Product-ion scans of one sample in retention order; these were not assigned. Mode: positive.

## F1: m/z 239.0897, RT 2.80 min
MZ	RelativeIntensity
95.082	93
144.043	98
159.007	51
159.120	79
166.960	54
167.011	54
185.139	77
204.044	68
207.116	107
214.981	91
227.011	58
228.089	75
229.124	63
239.089	1000

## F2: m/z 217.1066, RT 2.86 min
MZ	RelativeIntensity
83.083	161
131.000	95
131.043	142
140.018	91
149.012	245
157.026	91
180.079	95
192.998	99
193.147	219
195.014	106
195.976	109
205.886	91
215.089	153
217.108	1000

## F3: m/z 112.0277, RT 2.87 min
MZ	RelativeIntensity
75.010	149
82.074	153
82.979	75
84.013	331
92.988	93
93.019	352
97.026	100
99.019	256
101.011	117
112.027	1000

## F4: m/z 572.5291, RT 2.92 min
MZ	RelativeIntensity
131.001	86
165.099	96
201.889	84
261.096	84
263.930	84
338.414	127
378.082	84
390.116	96
430.518	104
461.293	84
472.394	111
526.507	1000
527.010	332
528.477	116

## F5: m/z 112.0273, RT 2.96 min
MZ	RelativeIntensity
80.007	99
84.013	63
87.003	96
88.004	189
88.965	63
90.015	63
94.020	93
99.020	79
99.087	126
106.026	96
112.028	1000

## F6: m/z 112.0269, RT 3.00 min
MZ	RelativeIntensity
81.008	153
87.004	123
92.960	106
93.017	225
97.025	191
98.016	127
99.020	373
100.944	191
103.022	85
106.025	102
109.027	267
112.027	1000

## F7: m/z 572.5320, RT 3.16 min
MZ	RelativeIntensity
119.087	116
149.015	116
169.133	110
195.130	113
324.992	106
526.511	1000
526.998	165
530.082	113
543.499	103
543.953	110
545.952	113
556.087	103
558.518	123
570.315	129

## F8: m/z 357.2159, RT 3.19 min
MZ	RelativeIntensity
86.093	52
116.070	438
123.115	51
143.093	142
199.183	52
202.108	232
213.154	41
216.123	192
228.180	45
250.155	604
260.161	43
291.197	56
330.127	41
357.216	1000

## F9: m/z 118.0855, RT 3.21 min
MZ	RelativeIntensity
98.008	67
118.085	1000

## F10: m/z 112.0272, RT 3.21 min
MZ	RelativeIntensity
75.009	268
93.018	511
93.058	51
93.076	64
98.021	192
98.986	162
99.016	268
112.026	1000

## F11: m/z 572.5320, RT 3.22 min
MZ	RelativeIntensity
131.007	115
149.011	148
327.065	131
337.691	121
361.032	138
398.044	115
426.497	115
480.102	128
487.736	121
501.981	138
526.510	1000
527.009	118
546.991	118
570.318	118

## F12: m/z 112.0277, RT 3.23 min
MZ	RelativeIntensity
75.009	153
88.019	106
90.947	148
93.020	114
97.027	169
99.020	411
102.027	119
108.955	55
112.026	1000

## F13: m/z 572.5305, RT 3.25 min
MZ	RelativeIntensity
131.001	255
258.960	140
301.152	118
337.200	125
377.285	125
394.134	162
443.207	155
481.134	122
503.397	125
526.506	1000
527.010	424
527.517	151
538.250	151
570.339	162

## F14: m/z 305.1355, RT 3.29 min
MZ	RelativeIntensity
115.040	333
124.072	286
151.040	409
178.936	267
180.103	1000
181.106	324
189.017	324
189.128	286
236.792	352
260.096	276
263.981	267
280.936	257
287.138	467
303.162	381

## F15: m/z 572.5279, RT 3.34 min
MZ	RelativeIntensity
98.974	119
120.082	101
130.997	229
180.103	122
242.152	122
343.143	137
479.105	122
485.022	119
526.509	1000
527.015	238
535.292	119
535.506	122
565.945	201
570.303	137

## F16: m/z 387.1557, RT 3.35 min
MZ	RelativeIntensity
116.070	320
136.111	194
149.014	160
180.102	1000
181.107	191
213.121	191
225.230	138
243.151	123
297.066	160
303.171	311
305.181	483
306.188	212
385.167	228
385.231	154

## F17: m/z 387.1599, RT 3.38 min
MZ	RelativeIntensity
126.092	87
131.003	66
134.099	68
168.101	54
180.101	1000
181.104	126
183.003	58
213.123	59
213.165	119
262.158	59
305.190	305
328.174	56
331.102	75
385.218	126

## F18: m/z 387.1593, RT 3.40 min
MZ	RelativeIntensity
119.072	111
180.104	1000
181.112	92
202.097	92
205.074	131
233.145	141
241.120	95
244.155	95
260.048	92
315.070	108
329.059	95
340.134	95
368.349	92
385.347	102

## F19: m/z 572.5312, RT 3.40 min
MZ	RelativeIntensity
86.094	170
186.007	119
243.140	304
317.185	147
327.019	125
337.212	147
433.949	119
443.237	167
498.499	157
510.773	119
526.509	1000
527.009	173
529.116	160
570.330	176

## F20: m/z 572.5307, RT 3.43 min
MZ	RelativeIntensity
215.139	60
375.138	63
386.096	54
389.195	60
423.188	60
445.215	55
454.203	78
473.185	76
497.527	54
526.504	1000
527.008	209
553.488	65
570.149	70
570.217	62

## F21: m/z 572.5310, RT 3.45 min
MZ	RelativeIntensity
112.989	192
120.079	108
123.071	105
131.004	139
169.003	102
173.097	108
194.036	102
315.147	108
485.458	118
526.509	1000
527.011	211
531.497	155
546.997	118
570.331	105

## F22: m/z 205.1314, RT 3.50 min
MZ	RelativeIntensity
121.964	28
140.997	45
149.006	34
149.135	57
174.974	22
177.066	40
178.123	219
182.973	20
185.973	23
186.199	17
191.104	53
196.130	60
197.080	26
205.134	1000

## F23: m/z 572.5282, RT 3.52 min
MZ	RelativeIntensity
131.004	127
167.021	156
195.031	152
232.003	174
319.196	134
360.191	120
378.125	134
390.187	127
395.488	120
526.512	1000
527.000	493
528.996	159
535.504	192
570.809	134

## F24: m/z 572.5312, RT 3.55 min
MZ	RelativeIntensity
98.977	185
335.174	189
337.189	214
338.149	151
387.982	139
451.415	181
469.208	164
481.098	235
506.007	143
523.204	139
526.509	1000
526.557	143
527.028	290
565.965	151

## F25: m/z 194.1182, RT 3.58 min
MZ	RelativeIntensity
107.092	173
116.961	76
125.134	87
134.995	90
135.046	303
136.038	65
140.027	94
154.017	97
164.985	76
169.959	72
169.979	87
177.106	69
188.035	79
194.120	1000

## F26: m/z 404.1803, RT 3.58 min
MZ	RelativeIntensity
135.164	163
181.954	167
193.135	167
229.157	1000
230.158	409
271.108	232
289.114	187
297.117	177
333.230	158
347.165	217
371.750	163
386.162	325
393.257	187
404.177	995

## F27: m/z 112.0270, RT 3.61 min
MZ	RelativeIntensity
79.016	55
84.012	165
90.014	278
93.020	113
98.015	143
103.025	88
106.013	55
112.027	1000

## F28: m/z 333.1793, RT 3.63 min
MZ	RelativeIntensity
187.139	108
218.116	99
222.047	99
236.124	361
243.210	99
267.097	93
273.057	89
285.138	96
287.240	102
298.083	108
317.217	93
319.213	89
331.214	123
333.183	1000

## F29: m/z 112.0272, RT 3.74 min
MZ	RelativeIntensity
79.998	112
88.015	97
93.019	511
94.023	106
98.008	130
99.020	36
100.986	76
109.011	66
112.028	1000

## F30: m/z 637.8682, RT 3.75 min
MZ	RelativeIntensity
86.094	111
137.079	89
199.181	282
200.186	197
213.160	113
227.177	310
228.179	103
269.254	89
326.250	237
425.310	131
426.515	95
525.278	117
588.389	109
637.867	1000

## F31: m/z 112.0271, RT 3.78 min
MZ	RelativeIntensity
88.953	95
88.973	134
90.015	253
93.019	431
98.013	130
107.023	130
112.027	1000

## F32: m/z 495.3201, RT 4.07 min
MZ	RelativeIntensity
126.020	114
131.068	100
213.092	103
213.124	1000
250.137	100
270.088	135
280.993	103
337.090	94
339.102	100
378.239	106
452.172	100
492.239	126
492.288	135
493.150	106

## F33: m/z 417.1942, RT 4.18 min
MZ	RelativeIntensity
175.022	154
215.059	159
271.960	159
317.213	249
319.133	149
319.194	249
319.230	1000
320.225	219
336.212	164
345.190	199
365.415	289
399.116	154
399.183	388
414.717	199

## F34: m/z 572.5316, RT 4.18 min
MZ	RelativeIntensity
131.003	132
236.960	102
253.148	84
337.202	132
355.265	84
423.432	89
447.707	81
456.258	81
483.534	102
492.417	84
498.483	91
526.505	1000
526.983	122
527.512	140

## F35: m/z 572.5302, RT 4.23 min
MZ	RelativeIntensity
209.138	114
306.218	123
335.198	98
386.476	98
389.927	117
407.134	98
463.163	123
492.339	123
497.081	153
497.412	107
517.071	101
526.514	1000
527.014	298
565.970	129

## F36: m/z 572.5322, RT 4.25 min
MZ	RelativeIntensity
198.029	91
209.138	94
223.147	94
257.129	86
292.108	84
314.054	91
419.151	109
443.233	86
485.112	104
501.235	86
526.511	1000
526.699	99
527.005	277
540.534	123

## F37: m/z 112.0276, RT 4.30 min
MZ	RelativeIntensity
88.016	112
89.000	94
93.017	304
101.013	120
102.028	120
112.027	1000

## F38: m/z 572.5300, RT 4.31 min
MZ	RelativeIntensity
104.991	107
298.193	113
315.079	101
354.114	119
474.331	104
476.291	119
489.334	101
496.688	101
526.505	1000
527.017	223
527.505	116
545.664	110
554.023	162
570.205	149

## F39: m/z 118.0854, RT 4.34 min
MZ	RelativeIntensity
98.005	66
98.972	57
112.991	60
113.961	49
115.053	71
118.084	1000

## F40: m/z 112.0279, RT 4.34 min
MZ	RelativeIntensity
88.002	72
88.952	46
93.020	328
99.018	69
108.035	101
112.028	1000

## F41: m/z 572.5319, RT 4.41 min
MZ	RelativeIntensity
247.927	223
255.133	191
324.152	158
419.205	153
442.491	158
452.481	163
466.278	158
479.159	181
488.184	163
489.323	205
496.822	167
526.508	1000
527.019	349
527.504	223

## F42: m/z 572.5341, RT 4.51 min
MZ	RelativeIntensity
96.098	212
135.134	187
149.013	177
279.238	177
355.272	252
373.273	237
391.285	273
473.325	601
495.171	237
495.219	187
498.451	207
501.273	192
526.506	1000
529.516	222

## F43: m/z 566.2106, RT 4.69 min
MZ	RelativeIntensity
371.266	53
409.204	117
427.169	49
427.218	406
428.209	73
445.226	457
446.237	76
463.243	78
525.183	298
543.192	1000
544.200	281
545.190	71
547.179	48
561.208	50

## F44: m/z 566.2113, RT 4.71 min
MZ	RelativeIntensity
281.125	49
353.177	59
391.193	121
409.206	109
427.218	361
428.222	80
445.227	381
446.234	96
461.172	53
463.235	61
525.183	176
526.513	78
543.194	1000
544.194	183

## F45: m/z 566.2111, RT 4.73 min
MZ	RelativeIntensity
283.085	150
325.697	99
339.233	99
409.204	246
413.208	96
427.214	378
428.224	164
445.227	568
446.237	104
463.243	144
465.251	124
525.183	186
543.191	1000
544.206	218

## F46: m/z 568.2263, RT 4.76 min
MZ	RelativeIntensity
393.212	274
394.213	80
411.221	625
412.226	143
429.231	377
430.236	123
447.241	281
448.242	86
465.255	85
509.189	124
527.200	702
528.201	183
545.209	1000
546.212	182

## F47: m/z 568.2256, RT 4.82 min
MZ	RelativeIntensity
393.211	203
411.221	424
412.226	85
429.230	281
430.238	60
447.242	226
448.248	56
465.251	80
509.189	112
527.198	646
528.204	178
545.209	1000
546.212	177
547.214	70

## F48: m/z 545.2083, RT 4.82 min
MZ	RelativeIntensity
355.264	348
356.269	136
373.289	178
393.210	219
409.195	125
411.225	393
412.221	159
427.194	217
429.226	130
465.260	155
478.214	134
527.193	416
543.177	144
545.207	1000

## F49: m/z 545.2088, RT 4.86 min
MZ	RelativeIntensity
355.265	555
373.272	279
393.211	174
411.222	189
429.227	157
429.302	736
447.239	160
478.219	412
487.213	237
498.497	252
526.498	271
527.200	1000
543.171	179
545.210	874

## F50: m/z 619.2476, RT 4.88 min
MZ	RelativeIntensity
373.275	211
393.209	776
411.224	632
412.221	188
429.230	658
430.236	265
447.239	596
465.257	239
522.395	201
527.197	1000
528.201	617
545.211	432
546.202	157
619.249	828

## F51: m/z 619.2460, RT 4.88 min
MZ	RelativeIntensity
132.102	161
355.261	167
356.273	135
393.207	422
401.093	122
411.222	756
412.221	215
429.236	533
430.234	139
447.242	394
527.196	896
528.202	420
545.203	339
619.245	1000

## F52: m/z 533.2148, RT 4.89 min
MZ	RelativeIntensity
142.938	506
239.904	69
255.207	74
321.253	67
397.303	146
413.273	94
415.322	181
416.323	139
417.236	70
417.332	70
435.253	104
465.242	109
515.221	77
533.218	1000

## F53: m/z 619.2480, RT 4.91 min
MZ	RelativeIntensity
339.217	91
355.269	138
373.280	96
393.215	213
411.224	409
412.227	157
429.235	249
447.249	347
509.181	113
527.201	1000
528.206	213
545.212	438
546.223	158
619.244	789

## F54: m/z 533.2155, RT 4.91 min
MZ	RelativeIntensity
142.939	736
171.117	135
177.097	150
207.114	110
413.267	216
415.316	553
415.414	121
416.329	146
433.329	227
515.216	121
530.398	121
530.899	172
531.309	161
533.214	1000

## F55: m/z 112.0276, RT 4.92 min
MZ	RelativeIntensity
81.959	87
84.013	207
88.006	83
90.020	127
98.936	72
99.017	87
99.131	43
99.912	69
103.027	174
108.954	98
110.038	112
112.026	1000

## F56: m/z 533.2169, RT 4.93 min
MZ	RelativeIntensity
142.938	990
379.300	112
393.182	112
406.223	98
415.256	103
416.338	110
436.252	91
491.208	91
516.613	98
519.349	103
531.196	115
531.343	100
531.364	115
533.216	1000

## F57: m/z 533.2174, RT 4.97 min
MZ	RelativeIntensity
142.938	439
393.213	159
411.222	137
427.154	153
429.231	146
447.243	312
465.255	442
483.263	1000
484.260	190
493.249	174
509.244	140
511.256	474
512.258	171
533.211	315

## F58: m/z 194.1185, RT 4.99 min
MZ	RelativeIntensity
104.037	143
116.963	139
127.094	115
135.045	316
149.011	135
150.935	74
167.954	86
191.098	115
194.120	1000

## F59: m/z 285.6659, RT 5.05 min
MZ	RelativeIntensity
169.071	94
197.109	98
206.114	144
215.121	461
224.126	879
233.133	191
242.136	757
251.142	1000
254.141	91
260.146	583
269.149	85
272.154	589
274.159	132
277.119	111

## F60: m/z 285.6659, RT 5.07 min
MZ	RelativeIntensity
81.068	126
190.096	136
200.117	199
206.116	368
215.121	685
216.123	147
224.124	1000
233.128	527
242.136	677
251.143	758
254.143	128
260.146	427
263.152	268
272.155	473

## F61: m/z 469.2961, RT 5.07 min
MZ	RelativeIntensity
355.264	715
401.251	270
410.258	439
410.760	251
411.221	475
419.264	442
419.765	281
428.273	255
429.234	683
446.281	321
447.242	1000
457.787	559
458.291	302
465.254	892

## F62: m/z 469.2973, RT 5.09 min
MZ	RelativeIntensity
355.264	631
401.255	317
410.260	495
410.762	271
411.222	476
419.264	837
419.766	349
429.233	754
446.280	428
447.244	1000
457.786	838
458.288	416
465.251	702
466.251	282

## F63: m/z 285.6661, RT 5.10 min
MZ	RelativeIntensity
81.064	106
197.112	140
206.115	386
215.119	387
224.126	1000
233.130	484
242.136	458
243.145	111
251.142	248
260.146	311
263.154	188
272.160	424
274.153	162
283.163	115

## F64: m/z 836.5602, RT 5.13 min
MZ	RelativeIntensity
355.267	163
373.278	66
391.289	47
409.291	43
426.319	95
429.262	153
431.276	1000
432.285	240
447.241	82
449.296	56
465.251	48
632.422	78
632.914	54
836.551	118

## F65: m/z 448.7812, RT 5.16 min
MZ	RelativeIntensity
197.134	214
271.210	195
355.261	1000
373.277	200
395.290	200
401.252	295
411.222	362
413.302	319
419.256	329
428.268	476
429.238	724
437.276	552
437.762	229
447.243	348

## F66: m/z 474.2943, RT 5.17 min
MZ	RelativeIntensity
95.085	156
159.113	226
355.261	465
356.273	178
373.274	421
381.211	178
427.251	170
429.230	504
431.279	568
432.304	161
447.239	485
465.256	446
466.258	203
474.293	1000

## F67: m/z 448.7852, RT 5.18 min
MZ	RelativeIntensity
159.120	488
350.036	242
355.266	870
373.271	353
392.253	285
410.262	271
411.219	295
414.308	237
419.257	386
428.779	237
429.242	271
429.271	290
437.281	807
447.247	1000

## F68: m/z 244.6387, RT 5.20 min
MZ	RelativeIntensity
119.042	77
151.113	79
187.154	89
188.106	79
197.108	94
206.122	204
215.122	327
217.130	89
218.124	84
224.124	1000
227.135	94
233.131	745
242.136	565
242.745	113

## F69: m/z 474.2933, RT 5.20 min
MZ	RelativeIntensity
261.141	143
266.178	140
279.157	194
355.261	490
356.273	204
391.297	217
430.232	182
431.282	745
432.286	146
447.244	630
448.249	191
465.252	443
466.250	140
474.294	1000

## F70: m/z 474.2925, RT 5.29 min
MZ	RelativeIntensity
234.088	128
279.163	210
355.264	163
410.754	121
429.233	195
431.232	130
431.277	843
432.278	224
437.215	123
439.280	119
447.243	542
448.251	145
465.243	248
474.294	1000

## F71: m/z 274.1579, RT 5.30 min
MZ	RelativeIntensity
121.100	510
123.125	440
133.065	400
169.099	430
215.122	760
227.123	790
233.133	420
242.120	400
251.217	370
254.149	480
255.096	370
263.157	660
272.155	1000
274.159	620

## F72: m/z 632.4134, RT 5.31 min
MZ	RelativeIntensity
159.121	74
337.250	61
355.262	210
373.278	68
374.277	77
429.245	110
431.244	58
447.243	350
448.244	91
465.254	168
481.252	67
605.398	372
605.894	89
632.413	1000

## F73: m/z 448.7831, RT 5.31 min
MZ	RelativeIntensity
355.267	543
389.263	162
401.254	299
411.219	232
418.256	147
428.271	242
429.233	344
430.237	173
437.276	665
437.787	156
445.216	149
446.279	1000
446.781	182
447.245	900

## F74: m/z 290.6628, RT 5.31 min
MZ	RelativeIntensity
113.965	119
130.992	157
149.010	99
153.053	110
195.093	86
252.123	82
260.141	88
261.145	127
269.145	108
270.152	226
271.140	95
273.141	86
279.154	1000
289.138	93

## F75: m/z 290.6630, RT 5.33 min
MZ	RelativeIntensity
95.084	329
115.047	114
130.999	339
149.015	339
160.096	139
185.089	196
202.107	125
213.166	132
214.101	132
240.178	125
261.143	407
269.881	125
273.134	186
279.154	1000

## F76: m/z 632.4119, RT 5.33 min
MZ	RelativeIntensity
159.119	175
181.127	98
337.253	94
355.264	265
356.270	162
373.278	157
411.220	126
429.230	230
447.248	370
448.254	139
465.253	191
605.403	343
605.902	141
632.412	1000

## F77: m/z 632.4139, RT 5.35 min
MZ	RelativeIntensity
158.170	417
225.147	245
355.258	344
373.277	245
391.287	232
402.158	285
429.230	238
447.246	775
465.258	417
483.270	318
605.397	603
605.896	271
623.910	245
632.423	1000

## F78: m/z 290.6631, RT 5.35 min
MZ	RelativeIntensity
149.012	198
159.076	128
165.069	101
173.133	101
191.081	124
252.142	105
261.146	267
270.150	209
273.138	112
278.148	205
279.155	1000
281.152	124
283.125	105
288.156	124

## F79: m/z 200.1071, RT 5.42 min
MZ	RelativeIntensity
100.112	85
115.982	121
122.055	112
128.939	130
144.919	103
155.977	89
158.959	112
159.004	165
170.016	138
175.986	98
183.084	98
190.124	103
192.006	183
200.104	1000

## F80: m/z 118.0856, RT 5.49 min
MZ	RelativeIntensity
108.011	104
118.085	1000

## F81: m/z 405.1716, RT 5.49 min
MZ	RelativeIntensity
145.103	127
149.129	132
227.137	106
323.198	235
341.215	148
342.211	113
354.250	137
355.264	185
373.281	127
387.258	285
388.264	137
389.257	108
389.270	116
405.171	1000

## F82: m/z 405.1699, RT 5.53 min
MZ	RelativeIntensity
119.087	146
161.130	101
173.131	167
196.110	117
199.150	130
323.198	245
341.245	110
353.249	135
355.265	110
369.242	144
373.281	165
385.312	124
403.195	121
405.170	1000

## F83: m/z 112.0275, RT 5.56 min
MZ	RelativeIntensity
75.005	117
88.952	48
93.021	414
99.019	159
100.013	117
107.027	117
112.028	1000

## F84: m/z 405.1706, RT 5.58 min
MZ	RelativeIntensity
133.102	164
160.099	132
207.140	120
215.148	136
225.167	116
229.192	188
259.176	116
295.128	148
323.197	264
339.225	232
371.240	140
387.097	124
389.268	468
405.167	1000

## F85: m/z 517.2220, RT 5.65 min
MZ	RelativeIntensity
142.937	582
147.116	140
220.142	88
255.159	88
274.120	80
335.189	103
363.204	83
373.231	93
419.249	133
452.248	75
483.519	85
507.504	83
515.193	95
517.222	1000

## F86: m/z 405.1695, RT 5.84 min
MZ	RelativeIntensity
139.147	107
145.098	130
187.152	112
197.113	107
245.172	121
266.911	134
323.193	241
337.151	112
341.176	134
341.207	228
356.129	121
367.264	179
403.279	299
405.172	1000

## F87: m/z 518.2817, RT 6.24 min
MZ	RelativeIntensity
184.138	161
377.191	190
389.272	176
395.223	414
413.232	670
431.251	813
449.264	502
450.270	176
467.271	396
468.269	271
471.573	161
495.266	1000
496.274	190
498.518	150

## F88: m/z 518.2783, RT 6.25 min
MZ	RelativeIntensity
161.000	137
348.316	176
395.226	241
396.231	209
397.245	119
413.233	230
431.235	212
437.721	140
449.254	684
467.258	313
495.263	1000
496.262	234
497.230	126
516.364	130

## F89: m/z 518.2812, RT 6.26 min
MZ	RelativeIntensity
159.088	113
295.256	120
395.226	338
396.232	177
413.240	568
431.246	334
432.256	180
467.266	267
468.278	143
477.256	135
495.263	1000
496.258	365
502.968	117
516.263	120

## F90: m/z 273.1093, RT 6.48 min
MZ	RelativeIntensity
118.026	99
119.085	141
126.027	144
135.080	195
139.024	150
148.041	156
167.029	108
178.055	102
206.069	293
219.023	108
235.018	99
236.090	114
249.035	96
273.108	1000

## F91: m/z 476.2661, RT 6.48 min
MZ	RelativeIntensity
81.049	108
119.083	1000
128.043	105
135.081	471
271.195	102
277.106	172
353.100	135
367.151	225
383.162	206
415.166	141
415.217	461
434.188	283
474.268	111
476.266	425

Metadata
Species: Mus musculus
Acquired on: maXis
Preparation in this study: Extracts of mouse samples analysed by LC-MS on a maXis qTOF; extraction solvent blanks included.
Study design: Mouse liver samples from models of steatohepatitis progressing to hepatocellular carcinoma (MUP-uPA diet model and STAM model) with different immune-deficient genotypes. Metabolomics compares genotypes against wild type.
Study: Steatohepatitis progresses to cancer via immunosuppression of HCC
